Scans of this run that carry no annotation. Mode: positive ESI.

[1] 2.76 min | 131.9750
80.9909:5 82.9806:8 84.9605:100 95.0487:6 96.9423:5 102.9737:6 104.0109:6 106.0291:9 112.0336:10 113.9630:6 121.0336:7 122.0210:8 130.1583:4 131.9772:7

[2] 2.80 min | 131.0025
84.9607:100 88.9515:16 89.9410:6 90.9062:8 93.0171:5 99.0215:15 102.9687:10 107.9501:8 111.9726:13 112.0296:25 113.9698:21 117.0224:11 120.0303:22 121.9636:8 125.9607:14 131.0012:6

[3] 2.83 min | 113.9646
83.0619:22 87.0446:18 88.0229:22 88.9692:12 96.9985:15 97.0640:12 100.9437:16 103.0321:16 113.9647:100

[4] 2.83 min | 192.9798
107.9301:20 107.9612:98 109.9611:22 116.9609:21 118.9426:15 123.9670:21 131.0039:19 133.0650:30 133.9594:18 135.0432:30 136.0477:12 149.0069:13 151.9508:82 164.9841:57 169.9604:43 171.9591:19 175.0432:14 192.9817:100

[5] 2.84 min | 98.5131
86.0079:17 87.0060:100 88.0258:18 93.0225:11 95.0127:20 96.0116:95

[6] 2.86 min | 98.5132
78.0023:13 86.9253:6 87.0053:100 88.0031:11 88.0240:7 95.0112:15 96.0110:47 97.0107:9

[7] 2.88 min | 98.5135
77.9990:10 84.0151:10 87.0053:51 88.0011:10 88.9550:11 96.0098:100 96.1151:5

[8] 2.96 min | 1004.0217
84.9627:9 146.9878:11 207.9153:8 311.1527:10 331.2056:7 362.2766:13 365.3491:11 397.9506:9 447.8164:10 470.8704:8 645.8750:9 752.0247:9 759.2219:7 819.9219:15 848.3337:9 895.9312:12 943.9855:100 944.9951:28

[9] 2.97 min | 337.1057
151.9804:12 158.9293:10 166.9058:11 169.0191:11 180.8707:11 181.0186:12 181.0852:13 207.8327:10 226.1572:10 234.0638:10 247.0526:14 255.8808:10 261.0266:11 263.0082:17 274.0318:13 277.0536:10 291.8656:10 337.1062:100

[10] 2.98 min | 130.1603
77.0061:16 84.9589:55 97.0093:24 102.0163:5 102.8912:11 117.9937:20 118.9193:14 120.0316:11 122.9696:14 130.1584:100

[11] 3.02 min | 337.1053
104.0151:13 143.0001:15 151.0086:13 169.0182:10 170.9024:10 195.0977:9 204.9582:15 208.8632:10 215.9294:10 215.9758:10 248.9679:12 250.9809:10 257.9017:12 267.9818:12 280.9443:10 297.0185:10 313.8893:9 337.1061:100

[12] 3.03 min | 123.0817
79.0208:7 80.9291:6 88.0260:14 89.0213:7 90.9464:10 97.0639:3 98.0296:8 100.0368:5 108.0577:5 113.0070:5 113.9635:17 114.9670:5 115.9452:4 118.9306:2 123.0817:100

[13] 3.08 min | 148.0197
76.9823:12 77.0078:32 78.9989:16 84.9669:15 95.0318:15 106.9474:13 113.9639:13 115.0307:18 118.9490:13 120.0249:13 123.9665:100 124.0179:13 125.0181:12 130.0111:97 130.0818:14 130.9689:15 134.9827:15 136.9550:12

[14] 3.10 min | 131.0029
84.9596:100 86.9796:18 88.0151:23 88.9541:38 88.9817:18 93.0215:31 97.0049:66 103.9515:19 104.0006:19 104.0116:18 106.0155:32 106.9919:31 111.0215:25 113.9653:21 119.0148:23 120.0269:35 122.0196:88 131.0007:41

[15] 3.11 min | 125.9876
84.0172:14 84.9382:6 84.9616:100 93.0201:6 98.9568:6 100.9942:5 102.9452:5 102.9722:13 103.9597:6 103.9744:5 106.9424:5 109.0355:15 110.9760:12 111.0381:6 111.9717:6

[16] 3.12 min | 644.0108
222.9472:8 329.8520:7 375.4011:8 379.9660:9 385.4700:7 389.8429:8 397.6577:7 417.9051:9 453.2532:12 466.9004:10 480.0072:10 493.8580:8 515.1912:8 521.9276:10 535.4041:9 573.9087:8 575.9225:8 644.0116:100

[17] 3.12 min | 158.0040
78.9984:8 93.0223:5 96.9638:7 106.9929:100 112.0275:5 116.9759:26 117.9389:6 122.0086:4 123.0294:4 123.0896:5 125.0042:89 126.9541:6 128.9530:8 135.9467:6 141.0746:5 141.0921:7 146.9597:7 158.0037:56

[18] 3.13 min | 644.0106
179.0724:11 191.0471:14 226.9609:8 294.9505:9 357.0765:10 414.0194:9 434.9601:9 455.4421:11 468.5601:9 480.3349:9 483.8414:11 484.4904:13 527.0126:10 565.6527:9 580.8220:10 594.5514:10 631.9310:9 644.0091:100

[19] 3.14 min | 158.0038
78.9988:13 97.0107:7 99.0790:4 105.9563:4 106.9940:100 116.0002:4 116.9771:71 121.0319:6 125.0040:71 126.9571:7 128.9520:20 133.9807:5 134.9850:8 135.9484:4 141.0894:8 141.9586:9 146.9608:9 158.0031:40

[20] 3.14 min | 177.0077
84.9944:10 85.0666:10 104.9539:14 106.9929:29 123.0884:12 124.0518:11 130.9852:20 131.0019:100 132.0058:28 137.0556:9 149.0123:67 156.0370:11 158.0037:54 160.0023:14 160.0754:12 166.0302:10 167.0230:16 177.0108:39

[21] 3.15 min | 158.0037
78.9974:6 101.9460:4 106.9931:100 107.9941:5 112.0318:10 116.0318:4 116.9773:35 121.0347:9 124.9703:6 125.0022:47 128.9537:14 141.0785:7 158.0065:23

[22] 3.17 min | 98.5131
77.9994:12 78.9996:7 82.9983:10 87.0054:100 88.0244:15 95.0125:19 96.0107:76

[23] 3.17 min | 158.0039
78.9953:7 97.0097:14 97.0689:5 99.0439:5 106.9927:100 112.0320:7 116.9766:20 123.0776:8 125.0036:90 128.9528:22 134.0486:5 134.9875:12 139.0070:7 141.0844:7 146.9610:6 153.9574:5 158.0038:47

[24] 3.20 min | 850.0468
151.9689:9 227.9217:7 235.9796:10 267.1224:10 278.8113:9 299.9265:9 406.8735:6 431.9415:13 519.9714:8 524.8696:7 526.8431:6 602.4216:8 635.2773:7 673.2335:7 675.9724:15 807.9971:100 809.0019:18 850.0421:13

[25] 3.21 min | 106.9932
78.9942:5 82.9840:7 84.0183:14 93.0208:100 97.0091:17 102.0263:12

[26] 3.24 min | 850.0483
210.9712:6 227.9251:8 299.9315:9 299.9561:6 396.9375:6 404.9203:6 451.9533:7 478.8957:8 675.9808:10 693.9994:6 698.8090:6 713.9606:6 729.3924:6 764.9399:8 788.4034:6 808.0009:100 809.0006:17 850.0362:12

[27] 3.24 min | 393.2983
116.0160:70 135.0004:80 157.0148:61 159.9663:67 191.0209:63 209.0791:72 213.8750:80 213.9261:59 219.8347:61 221.0664:81 228.9496:78 232.0254:69 243.9434:85 299.1368:70 301.9274:83 309.1501:83 325.8147:74 329.0166:100

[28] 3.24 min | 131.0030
78.9977:62 83.9544:30 84.9595:70 85.0624:35 86.0956:34 87.0052:43 97.0111:30 99.0138:34 102.0162:34 111.9655:29 112.0297:100 112.9746:32 113.9651:62 119.0161:34 120.0279:34 121.9650:42 122.0239:30 129.0319:34

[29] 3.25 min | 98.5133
78.0012:15 79.0200:7 86.0094:9 87.0054:100 88.0257:6 95.8671:11 95.9762:8 96.0092:69

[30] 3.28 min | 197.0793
106.9950:8 109.1015:8 113.0614:10 113.9400:11 123.0424:18 124.9938:10 125.0367:11 146.9751:11 158.0029:11 167.9837:10 169.0482:9 174.9762:9 175.0059:11 177.9557:8 178.9936:9 190.9878:9 192.9865:9 197.0795:100

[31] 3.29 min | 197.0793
93.0733:21 104.0324:16 105.0313:19 110.9793:16 112.9592:21 123.0483:24 127.0856:17 131.0056:16 132.0437:17 137.0647:19 157.9936:16 160.0578:22 160.9716:20 164.0610:21 171.9585:20 172.9826:39 183.9214:22 197.0791:100

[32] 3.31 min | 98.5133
78.0005:20 82.9971:15 87.0056:100 88.0254:8 95.0159:7 96.0108:21 97.0100:18

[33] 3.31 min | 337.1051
109.0680:12 123.0436:12 131.0009:11 181.0848:21 181.1024:13 183.0690:14 210.0232:12 234.8679:11 238.9593:12 239.8905:12 249.0033:12 249.0194:12 253.9817:14 289.1423:16 312.8589:14 317.0547:24 319.0810:13 337.1036:100

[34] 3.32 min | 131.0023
84.0177:33 84.0811:31 84.9628:84 87.0112:53 88.9117:26 89.0110:49 90.9050:67 93.0207:49 98.0135:43 99.9295:35 107.0206:54 109.0169:48 111.9546:42 113.9648:100 114.0650:30 115.0462:31 120.0261:48 122.0236:36

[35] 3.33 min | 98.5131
77.9995:10 79.0002:5 79.0188:6 80.9750:5 86.0070:7 87.0059:100 88.0250:7 95.0150:13 96.0117:38 97.0115:15

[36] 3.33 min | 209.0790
107.9328:12 125.9869:10 131.0008:9 133.9633:6 143.9977:9 149.0143:9 150.9360:7 151.0434:8 166.9530:8 168.9398:10 169.0180:8 173.0330:10 174.9784:11 185.0171:9 185.9742:8 187.0013:7 191.0644:8 209.0809:100

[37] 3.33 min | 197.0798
91.0507:13 106.9824:11 109.9582:25 123.0446:29 123.9600:11 133.0688:14 143.9996:12 144.9681:20 147.0477:12 150.0452:12 159.0532:13 173.0976:11 174.0526:19 174.9439:12 179.0309:12 191.0015:23 192.9528:14 197.0799:100

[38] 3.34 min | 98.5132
78.0051:6 79.0211:7 86.9677:5 87.0048:100 87.8938:6 88.0033:12 88.0232:17 90.9512:4 96.0107:84

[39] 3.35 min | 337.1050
81.0331:9 131.0011:8 139.0083:19 153.0298:9 172.9607:10 199.0685:9 205.0141:9 210.9949:10 217.0500:9 220.9718:11 262.0653:9 284.8864:11 286.9780:12 291.1060:13 294.9518:9 303.1446:19 335.0436:11 337.1029:100

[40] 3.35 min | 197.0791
85.0650:6 97.1082:10 105.0353:6 109.9644:8 110.9554:9 113.9398:17 123.0390:9 124.9572:12 126.0319:8 128.9877:7 132.0049:6 144.9665:6 154.9696:8 158.0017:7 163.0746:6 176.0092:12 195.0527:10 197.0798:100

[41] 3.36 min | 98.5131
77.9474:5 78.0007:11 79.0199:10 83.9999:10 87.0054:100 88.0231:12 89.9379:13 90.9471:7 95.0313:8 96.0107:93

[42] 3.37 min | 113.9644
74.9745:6 90.9493:32 91.0139:10 92.0079:12 95.0868:9 95.9770:7 97.0226:14 97.0653:9 100.0074:32 100.0225:12 100.9448:22 101.0057:14 108.9561:10 112.0241:12 113.9642:100

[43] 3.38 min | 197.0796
83.0115:15 90.9498:9 99.9646:9 105.9633:13 106.9945:8 109.1040:8 113.9688:16 123.0417:66 123.0641:9 124.1155:8 125.0204:10 143.0538:12 149.9571:15 156.0626:8 162.9309:13 164.9840:10 180.9706:9 197.0793:100

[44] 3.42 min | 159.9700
84.9404:15 97.9698:100 99.9532:15 100.0788:16 106.9899:15 115.9331:14 117.9389:13 118.9426:18 128.9502:31 130.9600:22 134.9815:20 135.9433:26 137.9995:13 141.0458:13 141.0942:25 146.9595:28 153.9525:15 159.9700:39

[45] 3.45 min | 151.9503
89.0640:14 93.0226:20 97.0679:8 107.9613:100 108.0363:10 112.9788:10 121.0345:12 123.0195:13 125.9615:12 137.0563:15 139.0191:10 140.0423:12 141.9722:16 146.9689:8 146.9978:10 147.0350:9 150.0536:11 151.9506:23

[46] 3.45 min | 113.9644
81.9974:18 87.0069:6 90.9500:30 91.0038:48 91.9996:31 95.0860:8 97.0669:20 100.0092:10 100.0297:10 102.0329:6 108.9617:12 111.9688:7 113.9650:100

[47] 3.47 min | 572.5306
113.9873:10 136.9323:13 150.9684:11 228.9405:10 298.8600:11 316.8820:10 331.9017:11 405.4271:10 407.0466:13 424.9930:14 470.4285:11 477.4424:12 494.0424:11 496.3914:13 503.9585:12 510.8314:16 526.5061:100 527.0228:20

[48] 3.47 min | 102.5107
79.0193:27 88.0243:100 97.0294:36

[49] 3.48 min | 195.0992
107.0489:4 108.9603:12 109.9594:19 123.0406:4 135.0442:5 138.0689:5 148.0047:4 148.9748:4 152.9542:20 153.9498:38 154.9716:5 164.9890:6 171.9596:32 172.9859:5 177.0008:4 177.0545:11 190.1402:6 195.0995:100

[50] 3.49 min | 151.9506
90.9049:20 91.9313:9 93.0764:12 97.0648:13 100.9400:9 106.9677:7 107.9218:10 107.9615:100 108.9629:16 110.9558:7 126.9754:7 130.0474:9 135.0823:9 137.0533:9 139.0095:9 139.0584:13 151.9503:6

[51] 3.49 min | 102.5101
79.0195:47 88.0246:100 97.0303:33

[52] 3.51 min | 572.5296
187.9984:11 228.0100:11 250.9161:22 294.9736:11 314.9665:11 411.0329:10 417.4515:11 424.9860:11 427.9757:18 524.5864:14 526.4552:15 526.5081:100 527.0037:25 527.5191:11 537.0128:11 548.6870:11 550.9725:10 554.5406:21

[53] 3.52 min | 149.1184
102.9781:6 105.9646:100 107.9596:5 117.0258:8 117.0885:7 118.0879:11 123.9633:7 131.1060:21 132.0049:5 132.9377:8 139.9822:7 143.0459:10

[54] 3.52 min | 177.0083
84.9612:36 102.9498:15 112.9893:25 113.9627:16 128.9529:17 131.0020:100 134.0219:11 141.0931:15 146.8558:17 149.0150:23 158.0578:9 167.0237:98 168.0313:16 170.9660:11 177.0090:54

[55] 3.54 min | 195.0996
108.9596:16 109.9586:35 118.0378:6 135.0473:21 136.0476:9 137.0995:10 138.0668:25 139.0475:7 140.9577:6 147.9378:6 152.9729:7 153.0316:6 153.9503:46 167.0362:6 170.9522:9 171.9620:25 172.9768:8 195.1015:100

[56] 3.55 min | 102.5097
79.0187:33 88.0238:100 97.0289:21

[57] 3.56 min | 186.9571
93.0385:23 97.9211:24 110.0695:27 128.9556:34 135.9443:25 136.9556:34 144.9203:27 145.9313:30 146.9639:30 149.0206:25 153.9616:30 163.0074:27 163.9401:100 164.9838:25 169.0839:23 178.0029:24 179.0255:24 181.9512:81

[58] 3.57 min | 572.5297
126.0538:18 131.0013:21 214.9524:18 238.9553:13 247.9303:14 265.0293:16 282.8673:16 294.0558:18 348.9443:12 423.9101:15 469.9328:13 479.8357:14 484.5920:17 515.5462:12 526.5046:100 526.5926:14 543.9496:12 564.6637:13

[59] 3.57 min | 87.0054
75.0097:18 76.0107:6 82.9814:17 84.0173:41 87.0065:100

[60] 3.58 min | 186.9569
75.0265:20 100.9325:16 105.9348:52 111.0806:23 113.9658:17 118.9418:25 128.9548:33 134.9563:23 141.0938:18 141.9603:17 144.9891:16 145.9299:17 159.9775:17 163.0006:19 163.1155:46 163.9418:77 181.9521:100 186.9561:18

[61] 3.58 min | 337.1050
86.0962:7 131.0015:7 154.9911:12 171.0971:11 208.9648:7 220.1152:8 221.0479:9 239.0190:7 249.0907:8 257.0033:9 261.1131:7 262.0053:10 276.8927:7 277.0522:7 314.9415:7 326.8718:8 335.1754:7 337.1055:100

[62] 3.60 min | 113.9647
81.9962:8 90.9476:26 91.0031:33 92.9984:7 97.0674:12 100.0083:22 100.9460:11 101.0089:14 104.1102:3 108.9636:6 113.9647:100

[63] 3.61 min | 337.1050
109.0665:15 137.0803:16 141.0274:21 160.9600:16 174.9994:22 181.0781:20 181.1229:15 188.0730:17 193.0288:15 219.0481:15 231.0614:18 263.0002:29 266.0495:16 297.8579:15 298.9129:15 311.9911:15 327.8953:17 337.1086:100

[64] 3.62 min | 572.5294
116.9883:20 171.0204:21 174.9465:17 200.8855:24 241.0162:22 305.0456:17 351.8118:17 421.4127:18 425.8692:23 433.9482:17 446.1138:16 526.5046:100 528.5212:26 543.4908:37 545.9599:17 565.9658:23 566.6847:21 570.3218:17

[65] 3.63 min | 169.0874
84.9595:22 93.0226:15 105.9634:47 107.9626:25 109.0643:41 111.0806:17 123.0797:49 126.9965:13 127.0784:42 131.9326:16 146.0669:14 146.9821:15 151.0376:15 151.0744:18 151.9501:20 157.9897:14 158.9837:18 169.0867:100

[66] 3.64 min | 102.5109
75.0117:5 79.0195:88 88.0240:100 91.0025:11 92.0060:7 97.0291:76 100.0289:4 101.0059:5

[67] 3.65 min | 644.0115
147.0737:12 266.9133:15 296.0038:13 296.8977:15 320.9760:15 333.1553:13 348.1028:11 373.2359:11 373.4018:14 413.0719:12 435.9410:11 475.7378:13 506.8003:11 525.3038:16 558.3200:12 562.7249:11 604.3592:12 644.0134:100

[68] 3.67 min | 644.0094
263.0717:17 268.8181:18 301.8932:19 303.8538:16 321.3719:25 372.4110:24 396.9330:19 424.3654:17 433.8982:18 463.0170:26 508.3206:19 526.3118:16 551.2186:16 557.6791:16 562.8866:22 573.2422:20 622.0212:22 644.0128:100

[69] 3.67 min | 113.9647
82.9949:7 84.9584:4 90.9493:24 91.9994:14 93.0235:7 97.9666:4 100.0079:24 100.9685:7 101.0027:9 101.1306:2 101.9487:5 103.0118:7 106.0146:6 108.9571:15 111.0150:10 112.0629:5 113.9651:100

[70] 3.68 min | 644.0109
238.9106:14 248.9185:16 262.9965:17 310.3807:16 319.9387:28 352.0102:14 397.8674:16 410.4913:19 415.9444:16 432.8286:15 435.4054:20 437.8845:16 516.9532:16 523.8251:14 546.4931:17 587.9470:15 595.0327:14 644.0120:100

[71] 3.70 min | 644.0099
172.8843:16 184.0736:15 224.8930:23 234.8755:17 244.9166:16 253.8935:17 289.0452:18 420.8853:17 430.4809:19 455.2762:16 476.9774:20 481.1185:23 488.9693:20 512.6108:16 517.8024:17 547.5082:30 604.8299:16 644.0048:100

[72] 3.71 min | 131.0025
74.9765:31 80.9329:70 83.0737:42 84.9633:56 86.0180:49 86.0882:40 87.9700:42 88.0122:35 88.9113:42 90.9036:43 100.0226:46 103.9522:42 111.9660:33 112.9960:40 117.0491:57 118.9416:38 121.9663:100 131.0019:72

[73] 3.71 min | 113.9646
81.9969:11 83.0584:7 90.9498:41 91.0026:72 91.9982:19 100.0068:26 100.8921:4 100.9455:6 101.0025:5 103.0120:24 103.8972:6 108.9584:7 109.0114:8 109.9902:4 113.9644:100

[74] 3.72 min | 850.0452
167.9440:9 182.9691:7 245.9387:13 249.0340:6 249.8919:7 320.9092:12 391.9294:7 420.3745:6 606.1680:9 622.0262:16 630.9764:7 645.0480:7 675.9749:12 697.0015:8 808.0025:100 808.0767:9 809.0038:28 850.0375:17

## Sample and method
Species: Mus musculus
Acquired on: maXis 4G
Study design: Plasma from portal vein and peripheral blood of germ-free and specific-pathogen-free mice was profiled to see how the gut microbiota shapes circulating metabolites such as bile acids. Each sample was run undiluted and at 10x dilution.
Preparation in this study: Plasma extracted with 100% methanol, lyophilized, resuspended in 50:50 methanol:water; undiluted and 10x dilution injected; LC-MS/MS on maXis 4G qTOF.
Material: portal vein blood plasma
Setting: germ-free
Dose: 10x dilution
Extract: methanol
Project: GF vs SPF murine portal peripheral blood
